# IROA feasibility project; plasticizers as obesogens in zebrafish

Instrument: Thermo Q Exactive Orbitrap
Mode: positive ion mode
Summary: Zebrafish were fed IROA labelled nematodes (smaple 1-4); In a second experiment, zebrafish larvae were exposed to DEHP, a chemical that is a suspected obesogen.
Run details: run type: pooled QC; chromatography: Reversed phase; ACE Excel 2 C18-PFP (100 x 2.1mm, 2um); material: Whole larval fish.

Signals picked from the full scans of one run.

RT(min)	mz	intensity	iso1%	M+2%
10.68	601.187	5.9e4	31	-
10.69	88.023	1.4e5	-	-
10.69	215.127	3.6e4	-	-
10.69	123.080	6.4e4	-	-
10.70	90.506	6.2e4	-	-
10.71	102.061	1.0e5	-	-
10.71	83.517	7.1e4	-	-
10.71	90.548	7.0e4	-	-
10.71	73.532	6.9e4	-	-
10.71	167.070	5.8e4	-	-
10.71	236.162	4.2e4	-	-
10.72	88.023	1.5e5	-	-
10.73	82.022	1.8e5	-	-
10.73	83.037	4.3e4	-	-
10.74	90.506	5.8e4	-	-
10.74	245.164	4.4e4	12	-
10.74	124.544	3.4e4	-	-
10.76	558.418	9.6e4	36	-
10.76	102.007	9.5e4	-	-
10.76	83.517	6.8e4	-	-
10.76	90.550	3.6e4	-	-
10.76	90.503	6.2e4	-	-
10.76	201.148	3.7e4	-	-
10.77	82.022	1.8e5	-	-
10.77	89.507	1.6e5	-	-
10.77	227.164	5.9e4	-	-
10.78	99.014	5.8e4	-	-
10.79	178.111	6.8e4	-	-
10.80	109.065	3.5e4	-	-
10.80	109.022	9.4e4	-	-
10.80	263.161	5.5e4	-	-
10.80	151.112	4.7e4	-	-
10.80	82.019	4.0e4	-	-
10.81	88.023	1.5e5	-	-
10.81	82.022	1.7e5	-	-
10.82	327.141	6.6e4	16	-
10.82	83.517	7.4e4	-	-
10.83	90.507	6.1e4	-	-
10.84	88.076	2.2e5	-	-
10.84	82.022	1.7e5	-	-
10.85	102.007	9.2e4	-	-
10.86	90.505	6.4e4	-	-
10.86	73.532	5.7e4	-	-
10.86	106.041	5.3e4	-	-
10.87	427.264	4.6e4	-	-
10.88	223.169	4.5e4	-	-
10.88	70.065	3.6e4	-	-
10.88	149.064	3.2e4	-	-
10.88	127.056	2.5e5	-	-
10.88	133.099	6.4e4	-	-
10.88	74.096	6.3e4	-	-
10.88	243.609	6.1e4	35	-
10.88	84.057	3.5e4	-	-
10.88	148.549	3.1e5	-	-
10.88	311.127	2.4e5	-	-
10.88	193.583	1.7e5	25	-
10.88	171.589	1.4e5	-	-
10.88	131.084	1.1e5	-	-
10.88	134.540	9.2e4	-	-
10.88	118.566	5.5e4	-	-
10.88	282.607	5.2e4	-	-
10.88	754.373	4.8e4	24	-
10.88	155.054	4.4e4	-	-
10.88	123.117	3.4e4	-	-
10.88	182.076	3.2e4	-	-
10.89	106.041	1.9e5	-	-
10.89	127.571	1.1e5	-	-
10.89	296.090	1.1e5	11	-
10.89	198.074	6.0e4	-	-
10.89	732.393	4.9e4	25	-
10.89	70.065	4.1e4	-	-
10.89	115.548	4.0e4	-	-
10.89	151.075	3.5e4	-	-
10.89	342.170	3.5e4	-	-
10.89	136.062	3.1e5	-	-
10.89	255.065	2.2e5	10	-
10.89	157.555	1.9e5	-	-
10.89	82.022	1.8e5	-	-
10.89	529.247	1.6e5	29	-
10.89	501.246	1.2e5	25	-
10.89	277.211	9.0e4	-	-
10.89	329.137	6.7e4	-	-
10.89	139.079	6.5e4	-	-
10.89	782.376	5.7e4	-	-
10.89	149.051	5.2e4	-	-
10.89	98.097	4.9e4	-	-
10.89	235.075	4.4e4	-	-
10.89	273.075	4.4e4	-	-
10.89	310.638	4.0e4	-	-
10.89	128.072	3.5e4	-	-
10.89	760.391	3.3e4	66	-
10.90	147.570	1.8e5	-	-
10.90	352.154	1.5e5	21	-
10.90	74.096	6.1e4	-	-
10.90	127.123	5.9e4	-	-
10.90	523.230	5.9e4	-	-
10.90	124.554	5.2e4	-	-
10.90	776.360	4.0e4	-	-
10.90	312.129	4.0e4	-	-
10.91	467.093	8.8e4	22	-
10.91	83.517	6.0e4	-	-
10.91	88.023	1.6e5	-	-
10.93	82.022	1.7e5	-	-
10.93	171.138	4.3e4	-	-
10.93	73.532	6.3e4	-	-
10.93	163.075	5.9e4	-	-
10.93	263.161	3.8e4	-	-
10.94	102.006	9.2e4	-	-
10.94	239.127	4.1e4	-	-
10.95	261.109	1.5e5	17	-
10.95	83.037	4.3e4	-	-
10.95	83.517	6.8e4	-	-
10.96	193.973	5.6e4	-	-
10.96	133.101	3.4e4	-	-
10.97	205.614	3.2e5	22	-
10.97	79.018	3.1e5	-	-
10.97	353.228	3.0e5	20	4
10.97	313.236	2.5e5	19	-
10.97	226.126	2.1e5	27	-
10.97	163.111	7.0e4	-	-
10.97	90.507	5.9e4	-	-
10.97	348.275	5.9e4	24	-
10.97	185.153	6.8e4	15	-
10.98	207.136	4.9e4	-	-
10.98	139.111	4.6e4	-	-
10.98	89.507	1.4e5	-	-
10.99	387.274	6.0e4	-	-
10.99	349.257	5.2e4	26	-
10.99	143.106	5.2e4	-	-
10.99	125.096	3.2e4	-	-
11.00	366.283	1.0e5	23	-
11.00	371.239	6.1e4	25	-
11.00	213.148	4.1e4	-	-
11.01	152.947	5.4e4	-	-
11.01	99.014	4.8e4	-	-
11.01	221.073	3.7e4	-	-
11.01	231.158	5.5e4	16	-
11.01	83.037	3.8e4	-	-
11.02	79.018	2.8e5	-	-
11.02	327.141	7.4e4	18	-
11.02	166.112	4.5e4	31	-
11.03	73.532	7.4e4	-	-
11.04	89.507	1.4e5	-	-
11.05	341.157	3.5e4	-	-
11.06	239.127	1.1e5	-	-
11.06	113.017	5.0e4	-	-
11.06	79.018	2.9e5	-	-
11.07	163.075	6.1e4	-	-
11.07	102.007	9.1e4	-	-
11.08	73.532	4.8e4	-	-
11.09	348.275	5.9e4	23	-
11.09	295.227	2.6e5	22	-
11.09	226.127	1.8e5	25	-
11.09	185.115	7.7e4	11	-
11.09	286.958	5.8e4	-	-
11.09	327.141	1.2e5	16	-
11.09	284.961	6.4e4	-	-
11.10	405.284	2.0e5	24	5
11.10	222.119	8.3e4	26	-
11.10	83.517	5.5e4	-	-
11.11	192.138	1.0e5	14	-
11.11	387.274	6.4e4	24	-
11.11	235.166	2.7e5	15	-
11.11	177.164	1.6e5	19	-
11.11	221.132	6.5e4	-	-
11.12	195.174	3.0e5	14	-
11.12	616.460	8.3e4	32	-
11.12	213.185	4.0e4	-	-
11.12	102.062	7.2e4	-	-
11.12	99.014	4.8e4	-	-
11.13	199.169	7.4e4	-	-
11.13	181.086	6.2e4	-	-
11.13	73.532	5.8e4	-	-
11.14	83.517	5.5e4	-	-
11.15	163.111	2.3e5	12	-
11.15	83.517	5.8e4	-	-
11.16	79.018	2.8e5	-	-
11.17	89.507	1.3e5	-	-
11.17	90.550	4.8e4	-	-
11.17	181.041	2.1e5	25	-
11.17	169.533	8.1e4	23	-
11.17	224.063	6.2e4	-	-
11.17	263.055	4.3e4	-	-
11.17	225.059	3.5e4	-	-
11.18	160.527	7.0e4	27	-
11.18	171.138	7.1e4	10	-
11.18	116.034	4.6e4	-	-
11.19	178.035	1.4e5	-	-
11.19	312.141	1.0e5	13	-
11.19	132.029	4.4e4	-	-
11.19	149.521	7.4e4	-	-
11.19	157.122	5.3e4	-	-
11.19	88.039	4.0e4	-	-
11.19	138.013	3.9e4	-	-
11.20	79.018	2.7e5	-	-
11.21	341.157	4.3e4	-	-
11.22	83.517	5.1e4	-	-
11.22	82.022	1.5e5	-	-
11.22	88.023	1.2e5	-	-
11.22	102.007	8.4e4	-	-
11.23	123.049	1.6e5	-	-
11.23	155.106	1.4e5	9	-
11.23	124.544	4.2e4	-	-
11.23	216.231	4.1e4	-	-
11.23	183.137	3.6e4	-	-
11.24	90.507	5.8e4	-	-
11.25	73.532	5.5e4	-	-
11.27	73.532	5.1e4	-	-
11.27	90.507	4.7e4	-	-
11.27	83.517	6.3e4	-	-
11.28	168.085	7.5e4	17	-
11.28	215.163	3.0e5	15	-
11.28	197.153	1.5e5	12	-
11.28	185.153	3.3e4	-	-
11.28	155.143	3.2e4	-	-
11.29	88.023	1.2e5	-	-
11.29	195.174	4.1e4	-	-
11.29	73.532	6.0e4	-	-
11.30	99.055	1.2e5	-	-
11.30	312.140	7.2e4	17	-
11.30	149.521	6.7e4	-	-
11.30	244.226	4.1e4	-	-
11.30	88.039	3.6e4	-	-
11.30	132.029	3.6e4	-	-
11.31	178.035	1.3e5	-	-
11.31	83.517	5.1e4	-	-
11.31	90.550	4.7e4	-	-
11.31	116.034	4.1e4	-	-
11.31	201.112	5.5e4	-	-
11.33	79.018	2.4e5	-	-
11.34	229.199	1.1e5	-	-
11.34	99.014	3.9e4	-	-
11.35	79.018	2.6e5	-	-
11.36	83.517	5.7e4	-	-
11.37	251.181	1.4e5	-	-
11.37	169.122	6.8e4	14	-
11.38	266.152	1.1e5	-	-
11.39	73.532	5.6e4	-	-
11.39	268.187	5.2e4	19	-
11.39	88.076	2.2e5	-	-
11.40	90.507	5.6e4	-	-
11.40	79.018	2.7e5	-	-
11.40	195.137	3.6e4	-	-
11.40	331.248	6.5e4	21	-
11.40	215.163	3.9e4	-	-
11.41	205.179	9.8e4	13	-
11.41	163.093	5.7e4	-	-
11.42	225.195	1.6e5	14	-
11.42	82.022	1.4e5	-	-
11.43	74.096	6.2e4	-	-
11.43	181.122	5.8e4	-	-
11.43	73.532	5.5e4	-	-
11.43	102.006	8.6e4	-	-
11.44	79.018	2.6e5	-	-
11.44	185.627	5.4e4	-	-
11.44	99.014	4.5e4	-	-
11.44	90.550	3.7e4	-	-
11.45	73.532	5.7e4	-	-
11.46	89.507	1.2e5	-	-
11.46	88.023	1.2e5	-	-
11.46	83.517	5.4e4	-	-
11.47	674.507	3.2e4	45	-
11.48	82.022	1.4e5	-	-
11.48	73.532	5.4e4	-	-
11.49	429.282	6.4e4	-	-
11.49	424.327	1.8e5	25	5
11.50	407.299	5.6e4	29	-
11.52	102.061	8.3e4	-	-
11.52	227.164	3.2e4	-	-
11.53	245.174	6.0e4	15	-
11.53	255.156	4.2e4	-	-
11.54	89.507	1.2e5	-	-
11.54	90.548	4.9e4	-	-
11.54	195.137	6.6e4	12	-
11.54	213.148	4.5e4	-	-
11.55	151.075	1.6e5	13	-
11.56	102.006	8.3e4	-	-
11.56	230.247	4.3e4	-	-
11.56	172.169	3.8e4	-	-
11.56	73.532	5.5e4	-	-
11.57	82.022	1.3e5	-	-
11.57	90.550	4.3e4	-	-
11.58	79.018	2.2e5	-	-
11.58	376.201	3.1e5	24	4
11.58	169.159	8.3e4	12	-
11.58	73.532	4.9e4	-	-
11.58	83.517	4.8e4	-	-
11.60	229.143	1.3e5	9	-
11.60	289.175	4.6e4	-	-
11.60	293.109	4.1e4	-	-
11.61	83.517	5.2e4	-	-
11.63	113.071	3.3e4	-	-
11.64	137.132	1.4e5	9	-
11.66	79.018	2.2e5	-	-
11.66	348.275	3.7e4	-	-
11.67	255.158	4.8e4	-	-
11.67	99.014	3.7e4	-	-
11.67	226.127	3.6e4	28	-
11.68	313.236	3.0e5	21	-
11.68	205.614	2.6e5	27	-
11.68	82.022	1.2e5	-	-
11.69	225.147	1.6e5	13	-
11.71	102.008	6.6e4	-	-
11.71	73.532	5.1e4	-	-
11.71	83.517	5.0e4	-	-
11.72	89.507	1.1e5	-	-
11.73	92.522	1.8e5	-	-
11.74	155.106	1.3e5	8	-
11.74	131.533	8.5e4	-	-
11.74	157.122	6.7e4	-	-
11.75	247.130	4.8e4	17	-
11.75	109.101	4.6e4	-	-
11.77	90.550	3.7e4	-	-
11.78	79.018	2.2e5	-	-
11.79	295.190	7.6e4	21	-
11.79	213.148	1.2e5	14	-
11.81	305.171	4.2e4	10	-
11.81	265.178	3.9e4	20	-
11.82	102.061	7.0e4	-	-
11.82	837.257	5.4e4	48	-
11.82	299.185	4.6e4	14	-
11.85	79.018	2.1e5	-	-
11.85	172.169	6.5e4	-	-
11.86	82.022	1.2e5	-	-
11.87	102.007	6.7e4	-	-
11.87	73.532	4.9e4	-	-
11.88	209.154	1.2e5	12	-
11.89	82.022	1.1e5	-	-
11.90	188.061	9.4e4	19	-
11.91	89.507	1.0e5	-	-
11.91	83.517	4.4e4	-	-
11.91	309.169	3.4e4	-	-
11.93	482.369	2.2e5	31	-
11.93	465.340	7.0e4	-	-
11.93	186.185	6.1e4	15	-
11.93	102.062	5.8e4	-	-
11.94	171.138	1.2e5	11	-
11.94	487.322	4.7e4	27	-
11.94	265.178	3.7e4	-	-
11.95	99.014	3.8e4	-	-
11.96	89.507	9.9e4	-	-
11.96	97.076	9.0e4	8	-
11.98	157.122	1.2e5	11	-
11.98	139.111	8.2e4	12	-
11.98	190.107	4.4e4	-	-
11.99	169.159	7.2e4	15	-
11.99	111.055	3.8e4	-	-
12.02	79.018	1.9e5	-	-
12.02	293.173	5.0e4	20	-
12.02	235.130	4.1e4	-	-
12.02	255.158	6.3e4	16	-
12.03	259.189	3.9e4	-	-
12.04	83.517	4.6e4	-	-
12.05	367.332	7.2e4	30	-
12.05	389.313	5.2e4	21	-
12.05	73.532	4.8e4	-	-
12.06	89.506	9.6e4	-	-
12.07	172.169	9.1e4	12	-
12.08	83.517	4.0e4	-	-
12.09	79.018	1.8e5	-	-
12.09	73.532	4.3e4	-	-
12.09	82.537	1.9e5	-	-
12.10	185.153	6.1e4	15	-
12.10	121.051	3.6e4	-	-
12.10	183.137	4.4e4	-	-
12.11	79.018	1.8e5	-	-
12.11	82.022	9.9e4	-	-
12.11	209.190	9.8e4	15	-
12.11	89.506	9.4e4	-	-
12.11	156.042	2.4e5	6	8
12.11	219.138	6.6e4	-	-
12.11	181.086	6.0e4	-	-
12.11	179.106	3.2e4	-	-
12.12	134.071	4.8e4	-	-
12.12	262.143	2.8e5	18	-
12.12	203.107	2.1e5	13	-
12.12	219.606	1.2e5	28	-
12.12	199.093	1.0e5	30	-
12.12	161.096	6.9e4	-	-
12.12	374.164	3.8e4	24	-
12.12	165.054	3.2e4	-	-
12.13	328.210	7.3e4	21	-
12.13	73.532	4.4e4	-	-
12.14	419.241	3.4e4	-	-
12.15	82.022	9.5e4	-	-
12.15	241.178	3.3e4	-	-
12.17	83.517	3.9e4	-	-
12.17	102.007	6.4e4	-	-
12.17	293.174	4.9e4	-	-
12.18	333.166	1.8e5	18	-
12.18	216.096	1.1e5	20	-
12.20	317.279	6.1e4	-	-
12.20	209.154	2.5e5	14	-
12.21	153.127	4.7e4	-	-
12.22	79.018	2.0e5	-	-
12.22	88.023	1.1e5	-	-
12.22	309.169	1.1e5	17	-
12.22	89.507	9.6e4	-	-
12.22	82.022	9.0e4	-	-
12.22	99.014	3.4e4	-	-
